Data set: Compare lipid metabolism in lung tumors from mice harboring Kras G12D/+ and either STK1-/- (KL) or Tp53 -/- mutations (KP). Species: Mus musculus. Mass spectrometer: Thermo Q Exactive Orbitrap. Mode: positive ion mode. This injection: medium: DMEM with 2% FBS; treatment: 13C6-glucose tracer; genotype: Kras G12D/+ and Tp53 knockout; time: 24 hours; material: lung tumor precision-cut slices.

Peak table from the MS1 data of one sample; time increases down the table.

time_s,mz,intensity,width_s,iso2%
606,862.624,2.7e6,7,17
606,1518.852,1.0e6,6,36
606,1065.704,9.2e5,6,22
606,657.234,4.6e6,6,7
606,1540.834,1.1e6,6,39
607,580.433,2.8e6,6,10
607,777.573,1.0e6,7,-
610,521.456,1.6e6,7,-
610,694.501,1.8e6,5,18
610,697.511,1.6e6,5,24
611,905.756,9.2e5,56,-
611,538.386,8.4e5,5,-
612,772.548,5.5e6,8,-
612,749.543,3.7e6,6,-
612,817.483,9.6e5,10,15
612,812.527,1.9e6,11,-
613,661.407,8.1e5,5,-
614,606.449,4.6e6,6,11
614,609.459,2.1e6,6,-
614,822.548,1.8e6,10,12
614,1169.715,1.0e6,6,25
614,611.465,7.9e5,5,-
615,774.564,2.6e6,17,-
615,646.540,1.7e6,5,9
615,651.495,1.3e6,4,-
615,1156.738,1.2e6,5,22
615,1153.719,1.1e6,5,29
615,564.401,9.9e5,5,-
616,988.941,1.5e6,13,-
618,697.657,5.3e6,4,15
619,547.471,5.0e6,9,8
619,550.481,1.5e6,7,11
620,889.498,2.8e6,6,18
620,736.511,1.5e6,7,-
620,817.559,7.9e5,6,-
620,719.485,1.1e6,7,-
620,800.532,1.1e6,6,20
621,849.505,8.4e6,5,14
621,884.543,7.1e6,5,18
621,867.516,3.5e6,5,18
